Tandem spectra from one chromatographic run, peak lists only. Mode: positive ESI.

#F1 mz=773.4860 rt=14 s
{"data": [[319.745, 100.0], [504.613, 49.1], [510.608, 58.9], [531.327, 59.6], [648.011, 42.6]]}

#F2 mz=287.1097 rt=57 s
{"data": [[53.037, 40.3], [67.936, 18.7], [72.938, 16.6], [85.074, 42.1], [91.052, 34.3], [111.000, 100.0], [131.068, 32.9], [164.059, 18.8], [181.070, 31.8], [195.075, 5.3]]}

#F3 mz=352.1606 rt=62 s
{"data": [[53.032, 2.6], [54.028, 3.9], [55.012, 3.3], [55.022, 16.7], [65.006, 5.7], [66.013, 2.4], [67.019, 2.5], [68.029, 2.4], [70.020, 2.7], [79.047, 2.1], [81.024, 3.1], [81.040, 2.1], [82.033, 10.4], [92.015, 45.3], [93.023, 7.4], [98.087, 2.4], [106.029, 15.5], [107.034, 2.0], [108.044, 14.7], [109.040, 20.9], [116.014, 2.1], [116.051, 2.9], [130.051, 2.5], [133.037, 100.0], [134.038, 12.4], [135.015, 2.3], [150.062, 70.3], [151.058, 3.0], [152.066, 6.7], [169.056, 2.4], [173.071, 2.6]]}

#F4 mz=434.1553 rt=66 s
{"data": [[53.025, 14.3], [55.002, 13.2], [56.033, 3.1], [58.012, 7.9], [58.050, 9.3], [60.028, 19.9], [61.034, 2.9], [72.025, 2.6], [75.071, 3.8], [76.003, 2.6], [81.013, 38.8], [82.019, 3.1], [82.043, 3.0], [84.025, 3.7], [86.037, 7.5], [87.032, 3.6], [106.985, 11.8], [108.999, 14.5], [110.001, 3.1], [123.011, 24.0], [126.068, 2.5], [128.060, 4.7], [132.006, 3.2], [136.001, 2.5], [136.988, 100.0], [137.991, 6.4], [138.012, 3.0], [141.922, 3.0], [148.002, 2.4], [150.016, 5.3], [157.978, 3.3], [162.012, 5.3], [178.004, 4.0], [194.032, 2.6], [195.034, 3.2], [278.771, 2.2]]}

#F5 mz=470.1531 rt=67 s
{"data": [[74.031, 12.3], [84.043, 25.8], [97.044, 18.0], [101.036, 33.5], [105.037, 21.3], [106.981, 25.0], [109.044, 23.2], [110.018, 16.4], [118.011, 42.7], [130.033, 15.6], [136.992, 6.3], [154.061, 29.3], [155.061, 14.3], [179.015, 8.6], [186.958, 9.6], [194.048, 24.3], [198.081, 100.0], [198.112, 2.1], [205.994, 4.3], [217.022, 23.2], [234.037, 14.0], [240.996, 9.8], [244.060, 22.6], [252.986, 8.4], [268.966, 30.0], [280.716, 29.0], [295.975, 17.3]]}

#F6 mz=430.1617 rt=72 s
{"data": [[53.030, 4.7], [55.009, 9.5], [56.040, 13.0], [57.024, 8.5], [58.028, 2.7], [58.055, 29.8], [68.038, 2.8], [75.078, 3.5], [81.020, 35.8], [82.023, 2.5], [84.032, 3.5], [84.067, 4.7], [106.997, 4.4], [109.011, 21.2], [110.014, 2.9], [136.020, 3.5], [137.002, 100.0], [138.003, 6.6], [148.016, 2.4]]}

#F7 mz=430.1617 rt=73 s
{"data": [[53.030, 9.0], [55.009, 6.3], [56.041, 14.7], [57.023, 3.6], [58.056, 18.7], [70.053, 2.6], [81.020, 41.8], [84.031, 8.1], [86.047, 2.6], [101.054, 2.7], [106.996, 5.4], [109.010, 20.2], [110.013, 4.1], [137.002, 100.0], [138.005, 10.0]]}

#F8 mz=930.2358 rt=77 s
{"data": [[241.960, 4.3], [246.990, 11.5], [247.991, 3.8], [264.016, 10.0], [264.053, 4.7], [265.039, 3.4], [290.002, 9.3], [291.004, 31.3], [292.050, 5.8], [304.033, 11.8], [325.950, 100.0], [326.951, 19.3], [327.950, 3.7], [329.046, 7.2], [330.022, 3.3], [330.050, 4.3], [331.037, 25.0], [332.031, 30.2], [333.036, 3.7], [346.050, 4.0], [347.054, 84.3], [348.060, 28.6], [349.063, 4.4], [365.002, 4.2], [383.006, 25.2], [384.006, 10.0], [426.009, 10.2], [427.011, 7.2], [437.059, 4.1], [439.036, 7.1], [440.042, 4.5], [450.033, 3.6], [465.058, 9.9], [466.061, 5.0], [483.068, 20.4], [484.072, 5.9]]}

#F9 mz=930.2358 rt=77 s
{"data": [[246.989, 17.0], [247.994, 7.8], [265.025, 3.9], [265.052, 5.4], [287.005, 4.4], [289.994, 12.4], [291.002, 24.0], [292.011, 9.4], [292.042, 5.3], [304.039, 12.7], [305.044, 5.4], [325.950, 100.0], [326.951, 26.5], [329.040, 5.0], [331.035, 25.0], [332.029, 43.4], [333.034, 9.5], [346.043, 7.2], [347.053, 85.3], [348.059, 32.0], [349.067, 5.9], [364.995, 8.1], [365.992, 3.8], [374.036, 6.2], [382.038, 4.7], [383.005, 49.4], [384.005, 6.1], [410.013, 6.0], [426.018, 17.0], [427.013, 7.0], [439.044, 3.8], [450.027, 7.1], [465.061, 10.3], [466.066, 5.4], [483.066, 28.3], [484.068, 8.7]]}

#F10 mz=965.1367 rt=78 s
{"data": [[247.009, 7.7], [287.035, 4.6], [290.017, 10.2], [291.026, 22.9], [292.029, 6.5], [292.066, 8.1], [304.066, 12.2], [320.070, 7.0], [325.976, 88.3], [326.977, 14.5], [330.045, 4.9], [331.060, 23.4], [332.057, 36.7], [333.068, 4.2], [346.072, 10.0], [347.082, 100.0], [348.087, 30.4], [365.022, 8.7], [366.022, 4.2], [382.029, 8.7], [383.036, 33.0], [384.039, 10.1], [408.035, 7.6], [426.040, 25.9], [427.043, 6.5], [435.934, 4.3], [450.063, 5.9], [465.091, 19.4], [466.102, 9.7], [483.106, 56.8], [484.105, 16.5], [494.005, 5.4], [520.023, 7.9], [537.022, 10.6], [538.036, 21.7], [539.033, 9.2]]}

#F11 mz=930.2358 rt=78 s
{"data": [[219.009, 4.0], [247.010, 17.5], [264.033, 9.4], [271.051, 2.9], [286.045, 2.9], [290.019, 21.2], [291.025, 24.2], [292.025, 4.8], [292.071, 4.7], [304.059, 14.5], [314.043, 3.3], [319.077, 3.0], [325.971, 100.0], [326.974, 16.3], [327.977, 5.8], [330.034, 3.7], [331.061, 13.0], [332.056, 29.1], [333.064, 3.8], [347.079, 79.1], [348.085, 20.7], [365.024, 4.3], [366.029, 2.8], [374.064, 5.6], [375.069, 3.7], [383.033, 30.4], [384.039, 6.6], [426.042, 12.5], [427.044, 3.3], [437.095, 6.4], [439.073, 9.1], [450.064, 6.0], [465.089, 5.4], [467.089, 3.4], [483.104, 24.9], [484.102, 5.3]]}

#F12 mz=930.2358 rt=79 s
{"data": [[112.999, 2.3], [219.014, 2.4], [247.006, 13.4], [248.011, 2.8], [264.040, 3.1], [286.048, 2.5], [290.017, 12.0], [291.024, 27.7], [292.030, 6.0], [292.065, 3.6], [303.048, 3.1], [304.059, 8.6], [305.055, 2.2], [325.972, 100.0], [326.975, 13.8], [331.060, 15.4], [332.055, 25.2], [346.073, 3.5], [347.080, 84.8], [348.086, 33.0], [349.086, 5.4], [365.021, 11.1], [374.067, 3.7], [383.032, 38.4], [384.037, 8.1], [410.047, 2.5], [426.039, 13.4], [427.037, 3.0], [427.055, 2.8], [439.078, 3.6], [440.081, 2.7], [450.061, 3.5], [465.090, 8.9], [466.095, 3.3], [483.104, 20.1], [484.105, 4.9]]}

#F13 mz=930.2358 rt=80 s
{"data": [[219.000, 3.9], [246.991, 19.0], [247.988, 3.6], [264.018, 3.2], [286.025, 5.5], [289.997, 13.0], [291.007, 23.3], [292.009, 7.5], [292.046, 5.4], [304.036, 7.0], [319.056, 3.9], [325.950, 100.0], [326.953, 20.7], [329.044, 5.0], [331.034, 17.6], [332.033, 27.7], [346.038, 3.0], [347.056, 75.6], [348.058, 27.0], [349.062, 7.1], [364.994, 10.8], [365.009, 8.4], [374.036, 3.4], [380.984, 3.6], [383.009, 40.8], [384.014, 9.5], [385.009, 3.4], [410.014, 3.8], [426.013, 11.9], [439.043, 4.3], [450.037, 4.1], [464.048, 3.4], [465.059, 7.1], [466.056, 3.8], [483.067, 27.4], [484.075, 8.0]]}

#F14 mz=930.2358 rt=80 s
{"data": [[234.987, 2.8], [246.988, 14.4], [248.997, 2.6], [264.017, 5.3], [286.017, 2.9], [289.998, 10.1], [291.006, 26.1], [292.005, 6.1], [292.044, 3.3], [303.032, 2.5], [304.041, 7.3], [325.949, 100.0], [326.953, 10.4], [329.043, 4.4], [330.010, 3.1], [331.033, 17.8], [332.030, 35.5], [333.035, 5.6], [347.054, 72.0], [348.059, 23.8], [349.057, 4.4], [364.994, 4.9], [374.039, 5.2], [375.035, 2.6], [383.007, 34.2], [384.006, 9.1], [408.980, 4.2], [409.025, 2.6], [426.011, 10.6], [427.015, 6.3], [439.046, 3.0], [450.029, 3.4], [465.057, 8.0], [466.054, 5.2], [483.070, 27.5], [484.073, 6.0]]}

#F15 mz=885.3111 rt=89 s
{"data": [[56.030, 7.0], [84.017, 3.0], [136.981, 11.7], [141.056, 4.2], [141.070, 2.5], [162.967, 3.5], [176.011, 3.0], [192.004, 3.4], [194.018, 11.7], [195.024, 4.6], [217.990, 5.0], [219.024, 10.4], [219.988, 4.9], [243.994, 2.4], [244.994, 9.0], [245.990, 3.2], [246.009, 2.5], [254.962, 9.5], [259.007, 4.7], [277.025, 6.1], [280.934, 15.0], [285.013, 21.4], [286.018, 3.1], [287.018, 2.5], [294.044, 3.4], [302.034, 5.6], [303.020, 21.3], [304.018, 4.4], [354.997, 3.2], [363.943, 3.3], [380.964, 3.0], [382.980, 5.5], [419.996, 4.1], [437.016, 3.8], [438.009, 100.0], [439.010, 23.4]]}

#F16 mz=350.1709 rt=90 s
{"data": [[53.021, 50.1], [54.024, 4.8], [55.000, 51.6], [55.037, 30.0], [55.995, 3.8], [56.031, 57.6], [57.014, 8.7], [58.016, 4.1], [58.046, 19.1], [60.025, 13.4], [68.028, 3.7], [72.020, 5.4], [72.057, 60.5], [73.062, 3.7], [78.017, 5.7], [81.008, 100.0], [82.008, 7.8], [84.018, 16.9], [90.004, 8.8], [90.986, 3.1], [92.018, 2.3], [96.047, 4.9], [98.028, 10.9], [98.065, 21.5], [103.008, 2.2], [106.978, 44.8], [108.994, 27.6], [110.058, 5.4], [114.056, 8.0], [120.990, 2.2], [136.980, 31.3], [178.805, 2.2], [184.957, 3.1]]}

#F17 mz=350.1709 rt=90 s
{"data": [[51.005, 3.3], [53.022, 37.6], [54.999, 40.6], [55.037, 51.1], [55.994, 4.3], [56.031, 46.3], [57.016, 15.4], [57.033, 3.8], [58.048, 19.3], [60.025, 3.0], [70.005, 3.6], [70.041, 6.0], [72.017, 3.6], [72.058, 55.0], [73.041, 3.8], [73.062, 2.3], [81.007, 100.0], [82.012, 4.4], [84.014, 4.9], [85.000, 2.6], [89.999, 2.4], [91.024, 6.7], [92.023, 3.5], [98.028, 13.1], [98.066, 14.0], [106.977, 22.3], [107.981, 3.7], [108.993, 30.6], [109.994, 3.9], [114.053, 14.6], [117.991, 3.3], [135.991, 6.3], [136.979, 50.0], [137.930, 2.0]]}

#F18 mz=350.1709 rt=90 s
{"data": [[53.022, 49.8], [54.026, 4.5], [54.999, 64.6], [55.036, 62.1], [55.995, 26.8], [56.032, 29.6], [57.016, 13.6], [58.047, 27.6], [59.048, 7.4], [60.024, 13.4], [69.047, 3.5], [70.040, 8.9], [71.049, 5.0], [72.057, 72.8], [73.022, 6.7], [73.054, 4.2], [81.007, 100.0], [82.008, 11.7], [84.015, 15.1], [91.024, 12.8], [96.011, 6.9], [96.052, 8.3], [98.027, 5.3], [98.064, 11.7], [104.014, 3.3], [106.978, 57.0], [108.993, 32.8], [109.994, 4.8], [123.005, 3.8], [135.993, 2.6], [136.978, 83.4], [137.983, 9.5], [163.138, 6.2], [200.176, 4.7], [331.075, 3.2]]}

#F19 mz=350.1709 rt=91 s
{"data": [[53.021, 21.4], [54.024, 8.9], [55.001, 33.0], [55.037, 42.6], [55.994, 2.8], [56.003, 5.3], [56.031, 35.9], [57.016, 5.0], [57.999, 3.4], [58.045, 16.7], [59.050, 3.2], [63.994, 8.0], [69.009, 4.9], [69.047, 2.3], [72.057, 34.7], [78.992, 3.2], [81.006, 100.0], [82.009, 6.0], [84.015, 2.6], [84.053, 4.1], [91.022, 3.7], [96.013, 2.5], [98.062, 17.1], [101.008, 3.1], [105.033, 4.2], [106.979, 16.8], [108.994, 18.0], [109.991, 4.3], [114.057, 4.0], [117.989, 4.1], [120.013, 2.5], [136.980, 29.0], [137.951, 3.7], [137.984, 5.0], [138.980, 2.6], [141.024, 2.6]]}

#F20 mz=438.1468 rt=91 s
{"data": [[55.995, 17.9], [56.031, 37.6], [57.014, 23.5], [58.046, 10.0], [67.031, 6.6], [81.005, 10.0], [82.002, 6.0], [84.053, 5.2], [95.031, 5.9], [106.011, 6.6], [106.976, 44.5], [106.995, 16.7], [111.036, 30.8], [127.012, 24.8], [134.979, 10.4], [135.996, 9.4], [136.982, 34.4], [146.977, 12.6], [148.991, 5.1], [161.984, 47.8], [162.967, 100.0], [163.973, 6.5], [171.005, 22.9], [187.954, 11.8], [195.990, 5.0], [198.990, 19.0], [202.003, 5.1], [217.990, 12.1], [223.977, 12.5], [224.960, 19.8], [226.986, 8.1], [230.986, 5.8], [252.946, 6.4], [254.964, 17.2], [279.952, 5.6], [280.935, 6.0]]}

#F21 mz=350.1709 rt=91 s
{"data": [[53.022, 31.6], [54.023, 5.9], [55.000, 53.6], [55.036, 65.9], [55.995, 13.9], [56.030, 61.7], [57.013, 25.7], [58.046, 61.5], [62.030, 14.4], [68.031, 6.6], [70.046, 5.7], [72.057, 70.5], [73.060, 8.9], [81.007, 100.0], [82.011, 8.6], [84.019, 6.5], [85.022, 2.5], [93.003, 8.0], [98.030, 2.2], [98.064, 3.6], [106.978, 48.7], [108.993, 28.9], [114.053, 8.5], [136.977, 46.9], [137.982, 3.0], [146.991, 10.4], [200.942, 4.3], [340.128, 2.5]]}

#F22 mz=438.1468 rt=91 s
{"data": [[55.995, 39.0], [56.031, 45.7], [58.046, 17.0], [81.006, 11.2], [84.016, 9.5], [106.979, 52.3], [108.990, 9.6], [111.036, 62.5], [127.011, 32.0], [134.982, 16.9], [135.997, 22.7], [136.981, 52.8], [146.975, 13.6], [147.977, 8.1], [149.002, 6.7], [161.981, 60.7], [162.968, 100.0], [163.979, 10.6], [171.004, 20.9], [171.961, 7.0], [171.995, 7.9], [172.980, 7.8], [173.980, 9.2], [187.953, 15.6], [197.998, 8.8], [198.992, 19.5], [199.991, 12.0], [202.003, 7.0], [203.978, 9.9], [217.991, 17.1], [224.962, 8.0], [226.984, 22.4], [227.975, 7.5], [228.993, 7.7], [254.963, 15.1], [256.985, 6.7]]}

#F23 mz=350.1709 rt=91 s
{"data": [[51.003, 4.4], [53.021, 38.8], [54.014, 3.3], [54.999, 99.9], [55.037, 86.2], [55.993, 16.2], [56.033, 30.4], [57.014, 14.0], [58.047, 36.9], [59.048, 5.6], [60.026, 4.2], [69.010, 10.3], [70.042, 7.0], [72.018, 8.9], [72.057, 100.0], [73.041, 2.3], [73.058, 6.2], [78.991, 14.1], [81.006, 80.9], [82.009, 33.1], [84.017, 10.3], [84.998, 4.7], [98.026, 6.9], [98.062, 3.0], [106.980, 20.0], [107.977, 3.3], [108.992, 60.9], [114.051, 10.9], [135.996, 9.3], [136.024, 7.8], [136.979, 82.3], [137.977, 4.8], [146.014, 3.7], [155.010, 14.6]]}

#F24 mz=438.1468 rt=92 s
{"data": [[55.000, 9.0], [55.995, 18.0], [56.032, 57.4], [57.015, 14.2], [58.048, 11.1], [65.017, 9.0], [68.026, 14.9], [78.992, 10.2], [81.007, 23.9], [84.053, 14.6], [93.003, 9.3], [106.977, 35.3], [106.996, 14.8], [111.036, 46.2], [127.014, 26.1], [130.020, 8.6], [131.985, 8.9], [134.983, 23.8], [135.993, 12.3], [136.979, 46.1], [146.976, 13.7], [161.985, 56.3], [162.969, 100.0], [163.969, 22.4], [164.979, 8.7], [171.007, 17.3], [175.996, 9.7], [187.956, 16.7], [188.956, 13.9], [198.992, 23.6], [223.979, 9.0], [224.967, 10.5], [226.987, 15.9], [229.003, 11.1], [252.949, 10.0], [254.967, 10.2]]}

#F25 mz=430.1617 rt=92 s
{"data": [[53.021, 23.0], [55.000, 18.1], [56.031, 19.5], [57.016, 4.1], [57.033, 4.9], [58.014, 2.4], [58.046, 24.3], [70.044, 2.0], [81.007, 53.5], [83.032, 2.4], [84.017, 8.0], [101.037, 4.7], [106.977, 6.0], [108.993, 38.0], [109.995, 4.9], [117.988, 3.1], [135.995, 2.6], [136.979, 100.0], [137.980, 16.7], [192.008, 2.6], [193.010, 2.7], [194.015, 2.8], [233.016, 3.9]]}

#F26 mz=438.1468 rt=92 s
{"data": [[54.018, 8.4], [55.995, 17.3], [56.013, 7.4], [56.032, 53.5], [81.007, 13.9], [81.033, 5.9], [84.017, 8.7], [91.998, 8.9], [93.001, 6.8], [106.980, 38.5], [106.994, 25.0], [108.995, 6.0], [111.039, 30.6], [117.990, 6.1], [127.013, 12.6], [134.981, 27.7], [135.997, 6.7], [136.980, 29.8], [143.021, 14.0], [146.980, 14.5], [148.994, 10.4], [161.982, 44.0], [162.969, 100.0], [163.971, 12.3], [171.005, 19.0], [173.000, 10.5], [187.956, 11.4], [195.994, 5.7], [196.997, 8.4], [198.994, 22.6], [202.006, 5.7], [217.995, 18.1], [223.977, 6.5], [224.965, 11.2], [226.985, 11.4], [254.963, 8.5]]}

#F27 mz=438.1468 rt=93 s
{"data": [[55.037, 9.7], [55.995, 22.7], [56.014, 12.2], [56.030, 64.1], [57.018, 20.5], [58.046, 20.5], [81.008, 19.2], [84.032, 10.1], [106.978, 52.3], [106.997, 46.2], [111.039, 34.6], [127.014, 20.2], [131.981, 9.9], [134.983, 33.9], [135.006, 8.9], [135.994, 40.1], [136.982, 37.5], [146.978, 54.6], [148.989, 14.4], [161.987, 50.4], [162.970, 100.0], [163.970, 15.1], [163.985, 11.2], [171.005, 20.3], [187.953, 21.8], [187.992, 10.2], [198.993, 36.8], [199.988, 10.7], [217.992, 29.7], [223.985, 9.9], [224.963, 30.0], [226.981, 12.1], [227.992, 11.0], [229.004, 12.6], [254.965, 26.9], [266.979, 10.6]]}

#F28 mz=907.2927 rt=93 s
{"data": [[113.071, 2.3], [136.978, 2.8], [141.058, 8.9], [163.033, 2.2], [180.054, 12.3], [194.017, 7.2], [198.061, 7.5], [211.041, 2.1], [215.012, 10.3], [233.019, 4.6], [259.006, 4.4], [298.007, 3.0], [301.925, 2.4], [316.028, 29.0], [317.029, 5.5], [320.919, 5.9], [334.025, 4.7], [341.015, 5.8], [342.016, 84.9], [343.018, 18.3], [358.963, 2.8], [376.967, 4.4], [376.986, 3.1], [402.942, 3.0], [441.980, 4.2], [442.974, 2.6], [458.986, 4.8], [459.986, 100.0], [460.986, 28.2], [461.980, 4.7], [477.987, 20.9], [478.988, 7.1], [479.986, 4.3]]}

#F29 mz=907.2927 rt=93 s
{"data": [[74.034, 4.6], [123.048, 2.6], [140.076, 3.0], [141.058, 2.8], [163.030, 4.5], [180.054, 4.9], [193.031, 2.1], [194.018, 6.2], [198.059, 11.4], [215.009, 10.0], [216.010, 2.1], [233.015, 2.1], [259.003, 7.6], [284.012, 2.4], [298.001, 2.5], [301.922, 2.3], [303.015, 2.9], [316.027, 22.2], [317.027, 6.8], [320.913, 6.3], [334.037, 4.3], [341.014, 3.4], [342.016, 63.5], [343.019, 10.8], [376.970, 3.0], [402.935, 3.5], [432.987, 2.4], [441.976, 5.7], [442.975, 4.3], [453.975, 2.2], [458.982, 6.3], [459.985, 100.0], [460.985, 25.9], [461.988, 4.4], [477.989, 27.7], [478.988, 8.0]]}

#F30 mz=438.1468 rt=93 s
{"data": [[55.995, 8.6], [56.032, 34.6], [57.015, 16.7], [58.046, 8.1], [81.005, 10.2], [87.992, 7.0], [94.010, 5.1], [106.979, 37.5], [106.995, 15.2], [111.037, 46.6], [127.012, 17.0], [134.981, 13.7], [136.013, 6.6], [136.980, 15.3], [146.978, 19.4], [147.990, 10.4], [148.014, 5.3], [161.012, 6.5], [161.983, 32.2], [162.005, 5.3], [162.967, 100.0], [162.992, 11.3], [163.978, 7.9], [171.006, 9.6], [171.966, 9.8], [187.954, 17.6], [190.993, 7.5], [198.997, 5.9], [199.989, 12.5], [201.029, 5.4], [202.001, 6.4], [206.997, 5.4], [217.989, 15.8], [224.972, 8.0], [254.968, 6.5], [256.039, 7.2]]}

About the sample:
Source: Antarctic bacteria
MS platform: Agilent QTOF
Study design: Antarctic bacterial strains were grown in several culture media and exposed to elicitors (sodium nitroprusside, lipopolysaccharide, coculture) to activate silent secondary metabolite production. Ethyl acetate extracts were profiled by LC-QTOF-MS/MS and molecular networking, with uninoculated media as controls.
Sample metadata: medium: CGA; treatment: lipopolysaccharide (LPS)
Title: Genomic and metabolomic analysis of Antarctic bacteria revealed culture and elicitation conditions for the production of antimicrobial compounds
